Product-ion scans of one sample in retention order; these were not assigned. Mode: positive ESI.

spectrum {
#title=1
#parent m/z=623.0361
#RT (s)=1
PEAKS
331.956:48,351.963:52,393.971:122,413.978:81
415.973:77,455.989:152,457.984:40,475.994:146
477.989:260,540.007:743,541.010:71,558.016:220
559.020:35,623.032:1000
}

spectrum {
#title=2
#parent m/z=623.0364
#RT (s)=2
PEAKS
289.945:34,331.954:59,351.961:47,393.973:139
413.978:82,415.975:89,455.987:117,457.985:42
475.994:140,477.991:262,540.006:723,541.010:98
558.017:233,623.032:1000
}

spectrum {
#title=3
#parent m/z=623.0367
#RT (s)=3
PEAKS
331.954:49,351.960:47,393.972:167,413.978:80
415.974:87,455.990:113,457.984:43,475.994:139
477.989:292,478.988:39,540.007:760,541.007:96
558.018:263,623.032:1000
}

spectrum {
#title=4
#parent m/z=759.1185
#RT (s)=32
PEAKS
121.066:371,122.069:38,138.092:210,622.028:1000
623.031:155,624.034:23
}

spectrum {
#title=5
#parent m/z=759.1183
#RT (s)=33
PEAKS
121.066:348,122.069:37,138.092:207,622.029:1000
623.031:165,624.036:27
}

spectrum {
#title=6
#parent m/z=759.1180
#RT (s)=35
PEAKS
121.066:378,122.070:28,138.093:223,139.096:27
622.029:1000,623.032:143,624.032:22
}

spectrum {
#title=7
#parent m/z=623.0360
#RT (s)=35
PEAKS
331.956:44,351.962:49,393.971:129,413.976:74
415.972:65,455.987:121,457.982:39,475.995:125
477.991:269,540.006:751,541.008:92,558.017:227
623.031:1000
}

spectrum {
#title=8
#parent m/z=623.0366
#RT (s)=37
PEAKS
331.955:62,393.972:127,395.968:38,413.979:75
415.975:91,455.988:142,457.983:41,475.994:188
477.990:265,540.007:774,541.011:118,558.016:267
623.032:1000
}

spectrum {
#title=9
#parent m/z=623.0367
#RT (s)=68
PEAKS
289.944:35,331.956:91,351.963:43,393.972:121
413.977:84,415.973:103,455.987:147,457.980:36
475.994:133,477.991:252,540.006:790,541.009:90
558.015:230,623.032:1000
}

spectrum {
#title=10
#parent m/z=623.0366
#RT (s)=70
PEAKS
331.953:65,351.961:49,393.973:147,413.978:85
415.974:92,455.988:145,457.984:70,475.994:172
477.989:300,540.007:798,541.010:79,558.016:229
559.018:39,623.032:1000
}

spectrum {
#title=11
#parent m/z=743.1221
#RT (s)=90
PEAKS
105.072:138,122.098:212,540.017:55,602.013:43
622.030:1000,623.035:170,644.007:122,705.981:83
}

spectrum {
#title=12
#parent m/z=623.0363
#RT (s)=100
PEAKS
269.940:36,289.943:39,331.955:57,351.961:51
393.972:127,413.978:114,415.974:88,455.989:123
475.994:158,477.990:294,478.990:38,540.006:754
541.009:96,558.017:251,559.020:37,623.032:1000
}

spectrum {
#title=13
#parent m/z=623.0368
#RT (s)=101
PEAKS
331.956:69,351.962:38,353.956:37,393.973:153
413.980:107,415.973:78,455.989:133,457.985:47
475.997:128,477.990:255,478.988:37,540.006:692
541.010:82,558.018:230,623.032:1000
}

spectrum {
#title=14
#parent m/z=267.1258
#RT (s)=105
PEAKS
96.045:291,105.070:107,112.025:101,140.017:1000
149.007:85,166.033:53
}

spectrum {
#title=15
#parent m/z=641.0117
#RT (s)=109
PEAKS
275.104:326,417.025:337,487.527:305,602.017:1000
}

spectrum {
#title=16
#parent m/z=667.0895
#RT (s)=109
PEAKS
158.967:49,171.030:47,540.012:113,622.029:1000
623.027:126
}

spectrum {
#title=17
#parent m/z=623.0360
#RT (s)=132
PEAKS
289.947:44,331.954:70,351.962:40,393.972:163
413.976:67,415.974:114,455.989:132,457.984:57
475.995:144,477.989:293,540.007:730,541.011:106
558.017:241,623.032:1000
}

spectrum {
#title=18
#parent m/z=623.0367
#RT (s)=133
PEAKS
331.955:71,351.959:39,353.958:36,393.971:140
413.977:74,415.974:82,455.989:117,457.985:33
475.994:153,477.990:226,478.993:39,540.007:715
541.011:91,558.016:224,623.031:1000
}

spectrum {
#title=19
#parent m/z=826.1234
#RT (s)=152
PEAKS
188.072:259,205.100:181,207.096:21,227.078:21
539.997:22,622.029:1000,623.030:81,624.031:43
}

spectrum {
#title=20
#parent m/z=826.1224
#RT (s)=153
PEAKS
188.072:292,189.077:30,205.099:209,249.064:33
504.310:24,540.005:20,622.030:1000,622.157:22
623.036:121,624.033:30,723.844:27
}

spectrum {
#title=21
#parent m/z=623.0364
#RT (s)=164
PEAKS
289.945:37,331.955:69,351.960:58,393.972:155
395.971:37,413.977:103,415.973:108,455.990:137
457.983:43,475.994:166,477.990:316,540.007:736
541.009:116,558.016:283,623.032:1000
}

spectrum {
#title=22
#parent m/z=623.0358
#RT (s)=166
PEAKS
289.945:43,331.957:84,351.962:47,353.956:49
393.972:148,413.978:92,415.975:115,455.989:138
457.981:46,475.994:146,477.990:284,540.006:835
541.010:95,558.015:245,559.022:38,623.031:1000
}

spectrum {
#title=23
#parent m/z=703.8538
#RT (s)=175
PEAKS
204.089:57,295.056:79,546.219:57,618.791:166
619.289:94,622.031:82,644.010:1000,645.009:140
703.844:95
}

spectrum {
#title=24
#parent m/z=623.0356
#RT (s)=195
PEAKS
331.956:65,351.961:59,393.971:137,413.979:74
415.974:111,455.987:136,457.984:50,475.994:118
477.990:304,540.006:745,541.008:96,558.018:243
623.032:1000
}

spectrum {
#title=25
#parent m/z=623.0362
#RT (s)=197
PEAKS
289.945:44,331.955:103,351.959:43,393.971:143
413.977:101,415.974:112,455.986:155,457.988:46
475.995:129,477.991:318,478.990:34,540.006:856
541.011:91,558.016:274,623.032:1000
}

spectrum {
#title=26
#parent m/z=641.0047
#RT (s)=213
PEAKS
233.158:313,602.028:1000,620.721:229,639.292:244
639.364:229,641.001:556
}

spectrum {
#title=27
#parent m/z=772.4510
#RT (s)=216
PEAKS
157.083:91,368.085:73,435.226:53,457.171:60
602.765:63,644.009:77,754.435:1000,755.440:467
756.442:154,757.431:76
}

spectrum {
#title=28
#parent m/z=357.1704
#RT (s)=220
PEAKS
84.047:217,120.082:391,159.093:238,180.101:274
199.182:480,209.127:242,331.176:363,335.150:288
357.167:1000
}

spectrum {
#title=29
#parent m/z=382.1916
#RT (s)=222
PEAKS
86.099:72,120.079:31,155.071:43,206.056:24
223.899:23,247.127:26,265.950:35,312.029:26
339.143:23,379.690:56,380.183:60,382.190:1000
}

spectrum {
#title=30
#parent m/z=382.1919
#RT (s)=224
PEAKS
86.098:66,120.081:45,124.075:52,130.062:42
285.990:38,295.192:56,318.071:39,331.171:52
379.677:115,380.186:89,382.190:1000
}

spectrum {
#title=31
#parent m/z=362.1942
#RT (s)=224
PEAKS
89.059:158,173.127:98,197.091:79,200.126:119
224.926:94,338.907:91,343.168:90,359.693:145
360.193:85,362.192:1000
}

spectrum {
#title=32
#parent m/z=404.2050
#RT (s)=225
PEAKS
89.061:39,125.114:21,230.155:22,241.136:23
260.113:17,278.912:20,280.140:20,331.224:37
360.900:19,362.885:22,365.170:17,401.697:35
402.195:21,404.202:1000
}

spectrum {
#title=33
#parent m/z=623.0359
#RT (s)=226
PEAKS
289.942:37,331.953:53,393.970:124,413.977:70
415.972:106,455.989:101,457.984:36,475.995:149
477.990:257,540.006:682,541.011:91,558.016:240
623.032:1000
}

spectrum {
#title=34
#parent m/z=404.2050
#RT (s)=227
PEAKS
89.061:34,170.062:19,173.132:35,204.891:14
245.189:17,280.142:23,285.080:16,349.187:16
354.889:16,375.149:16,401.204:22,401.693:51
402.200:21,404.203:1000
}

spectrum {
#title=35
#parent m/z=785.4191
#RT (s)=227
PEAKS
133.088:14,300.195:10,350.190:10,500.829:9
785.412:1000
}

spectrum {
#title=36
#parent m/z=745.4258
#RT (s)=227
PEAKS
129.054:52,419.190:31,622.037:33,639.646:30
644.012:69,653.542:26,741.384:40,742.232:32
742.388:111,743.391:26,745.418:1000
}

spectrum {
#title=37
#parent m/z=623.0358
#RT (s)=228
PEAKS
331.955:64,351.963:55,393.971:134,413.978:76
415.974:93,455.988:106,457.983:44,475.993:136
477.989:255,540.007:706,541.010:90,558.016:231
623.032:1000
}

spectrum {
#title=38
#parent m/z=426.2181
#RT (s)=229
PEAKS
84.081:10,86.096:8,114.100:8,120.081:14
129.101:9,166.087:10,181.023:12,200.068:8
217.102:10,234.125:9,278.964:11,356.842:10
392.199:12,423.204:31,423.710:39,424.203:11
426.215:1000
}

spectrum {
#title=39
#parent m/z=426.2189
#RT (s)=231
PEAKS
110.072:30,120.084:46,136.085:47,203.022:34
213.086:26,274.017:27,276.115:26,296.143:28
314.952:29,331.216:30,334.957:30,423.214:35
423.709:42,426.215:1000
}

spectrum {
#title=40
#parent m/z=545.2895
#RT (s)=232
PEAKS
89.064:25,130.051:54,133.085:32,163.039:30
171.113:28,215.142:61,216.149:29,243.121:25
318.102:25,393.221:32,394.165:26,437.240:25
438.119:28,457.125:24,521.259:31,521.702:28
537.801:27,542.278:65,542.781:89,543.278:60
545.286:1000
}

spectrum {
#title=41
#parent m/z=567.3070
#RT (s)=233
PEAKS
89.059:303,101.070:275,229.156:350,272.961:239
287.056:239,339.166:697,340.997:231,376.191:227
445.171:371,453.249:227,564.286:1000,564.803:478
565.159:247,565.313:263
}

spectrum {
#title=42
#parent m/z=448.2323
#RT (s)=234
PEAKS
121.065:38,132.098:33,133.088:33,185.137:43
186.074:55,258.108:38,263.144:49,284.886:36
321.199:43,435.232:46,445.221:40,445.721:69
448.228:1000
}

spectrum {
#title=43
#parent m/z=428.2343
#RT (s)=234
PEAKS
120.082:121,133.088:56,189.102:51,208.130:47
235.104:96,425.730:66,426.215:282,426.716:224
428.232:1000
}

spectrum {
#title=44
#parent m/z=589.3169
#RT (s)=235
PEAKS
70.067:15,89.061:29,133.086:31,137.064:13
177.111:23,217.116:13,219.156:14,243.122:10
327.212:11,351.200:16,362.177:40,475.998:10
586.041:13,586.302:128,586.809:70,587.312:46
589.312:1000
}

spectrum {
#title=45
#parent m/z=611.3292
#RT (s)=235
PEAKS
133.089:46,179.141:33,199.067:40,229.154:59
303.088:316,303.178:55,327.194:39,472.655:34
501.790:39,506.226:35,608.320:114,608.802:57
609.296:63,611.324:1000
}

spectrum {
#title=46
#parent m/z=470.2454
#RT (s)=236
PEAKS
70.069:36,89.060:40,97.066:47,155.117:48
178.147:52,187.114:38,211.147:51,215.103:40
264.038:37,286.126:36,358.092:36,369.188:36
418.874:45,422.171:36,467.735:53,470.241:1000
}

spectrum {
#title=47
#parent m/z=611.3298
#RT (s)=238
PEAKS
89.061:19,133.086:20,166.092:10,177.110:17
217.113:6,243.121:7,277.094:6,301.072:29
302.084:10,302.158:6,303.087:19,349.194:6
350.189:8,415.258:6,463.126:34,464.120:9
608.317:107,608.819:65,609.179:7,609.317:42
609.822:6,611.325:1000
}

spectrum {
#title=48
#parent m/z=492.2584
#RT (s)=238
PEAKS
189.052:40,263.146:17,303.169:37,336.671:14
384.870:14,408.937:15,439.518:16,489.244:41
489.755:21,490.257:38,492.254:1000
}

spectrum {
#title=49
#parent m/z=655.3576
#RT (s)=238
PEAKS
87.044:20,133.087:24,177.112:27,199.100:24
229.157:24,243.123:21,287.146:19,527.581:17
622.025:29,652.267:21,652.341:154,652.845:65
653.345:73,655.349:1000
}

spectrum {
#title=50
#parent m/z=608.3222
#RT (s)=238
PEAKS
89.060:202,133.088:308,157.083:56,177.115:57
215.141:42,243.127:40,287.155:41,301.071:249
302.078:42,303.083:47,303.170:47,305.162:60
327.203:45,349.180:74,360.209:40,371.232:46
419.227:41,437.240:58,463.113:48,463.246:41
536.264:49,608.318:1000
}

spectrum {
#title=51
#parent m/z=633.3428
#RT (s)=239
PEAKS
89.061:26,133.086:51,137.057:7,159.073:7
206.106:6,217.074:6,221.137:9,227.141:6
230.111:8,243.124:12,245.187:8,251.126:6
331.174:8,340.231:7,349.190:8,573.093:6
630.328:117,630.833:128,631.155:7,631.333:28
631.826:27,633.338:1000
}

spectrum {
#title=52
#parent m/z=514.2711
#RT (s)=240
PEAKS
278.083:20,397.094:23,444.118:17,456.247:17
486.973:22,496.271:22,498.245:22,511.263:33
511.754:20,512.266:26,512.306:77,514.269:1000
}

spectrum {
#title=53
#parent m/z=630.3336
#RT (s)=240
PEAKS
89.060:219,133.087:206,137.062:37,145.048:42
175.097:75,177.112:47,221.140:47,233.139:37
261.135:42,265.138:47,283.178:52,288.136:43
288.918:52,375.197:53,437.241:68,468.258:39
481.276:91,500.270:60,622.033:80,622.337:50
622.852:37,630.332:1000
}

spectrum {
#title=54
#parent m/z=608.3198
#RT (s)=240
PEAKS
89.061:380,133.087:1000,177.113:322,195.124:89
203.081:120,221.141:72,239.146:136,243.128:81
244.119:95,327.202:152,331.178:104,332.181:86
349.187:110,353.997:73,371.228:72,375.198:207
449.429:79,477.280:96,578.319:75
}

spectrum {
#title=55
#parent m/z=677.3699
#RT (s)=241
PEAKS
89.060:40,133.085:32,217.120:17,240.156:18
290.059:16,341.198:17,521.400:17,654.265:21
658.122:17,666.874:20,674.354:123,674.860:81
675.145:16,675.359:40,675.866:34,677.365:1000
}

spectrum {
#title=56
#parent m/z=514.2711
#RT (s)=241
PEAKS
86.097:67,133.089:54,204.138:47,242.152:53
373.978:50,414.337:59,496.266:60,511.253:91
511.766:83,512.254:54,512.302:103,514.269:1000
}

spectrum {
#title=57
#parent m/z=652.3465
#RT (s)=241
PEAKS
89.061:83,133.086:243,137.061:50,145.050:51
177.113:82,201.114:40,239.149:40,243.118:55
261.132:48,283.170:38,287.150:52,305.160:78
309.169:35,347.077:129,360.188:43,375.201:46
419.231:36,437.238:60,613.335:41,644.351:75
644.862:75,652.340:1000
}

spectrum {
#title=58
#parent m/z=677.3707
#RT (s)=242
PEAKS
89.060:19,95.051:10,133.087:47,155.071:25
177.112:49,221.139:13,239.145:20,244.126:11
261.138:16,265.167:15,283.169:16,287.155:11
327.200:13,331.169:25,666.355:13,666.880:12
674.359:118,674.862:88,675.149:41,675.356:55
675.860:18,677.364:1000
}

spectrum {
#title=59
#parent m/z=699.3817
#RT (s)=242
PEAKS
86.099:15,133.089:46,177.117:37,239.136:16
298.169:15,375.202:17,393.211:15,622.038:26
625.758:18,644.009:85,688.883:16,690.364:18
696.369:133,696.869:57,697.381:44,699.376:1000
}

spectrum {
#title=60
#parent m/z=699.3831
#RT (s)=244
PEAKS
89.061:32,131.072:12,133.086:73,175.097:19
177.111:26,219.158:11,221.141:13,239.147:19
250.144:11,307.173:13,327.201:16,371.229:13
375.197:20,622.034:16,644.013:75,654.288:13
688.386:17,696.369:125,696.870:71,697.371:50
697.876:26,699.378:1000
}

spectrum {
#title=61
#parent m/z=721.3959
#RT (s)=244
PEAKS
89.059:24,133.090:32,177.113:19,283.184:19
302.151:18,349.188:27,393.203:16,493.052:17
577.234:16,639.357:23,674.335:17,684.432:16
688.895:15,718.380:111,718.884:75,719.011:18
719.377:49,719.878:23,721.391:1000
}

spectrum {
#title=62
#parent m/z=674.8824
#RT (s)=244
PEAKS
89.061:635,131.070:128,133.088:1000,153.054:115
157.088:152,177.115:500,199.098:107,201.115:147
205.095:172,217.112:113,283.171:200,287.153:110
302.149:417,305.158:268,327.201:126,331.181:134
375.200:126,419.229:173,569.314:149,610.067:113
666.372:137,673.228:117
}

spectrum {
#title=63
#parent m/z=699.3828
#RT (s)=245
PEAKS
89.061:24,133.087:50,177.113:12,178.116:5
261.130:6,287.149:12,288.924:6,349.185:5
375.201:8,393.222:8,419.225:7,437.235:5
525.288:10,644.011:19,688.391:8,688.894:10
689.389:8,696.369:119,696.872:102,697.370:63
697.874:14,699.377:1000
}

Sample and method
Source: Homo sapiens
Mass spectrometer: maXis
Preparation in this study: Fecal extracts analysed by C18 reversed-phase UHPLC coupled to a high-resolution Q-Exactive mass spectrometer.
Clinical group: Crohn's disease
Material: feces
Project: IBD Severity Part 2 Human Samples
Accession: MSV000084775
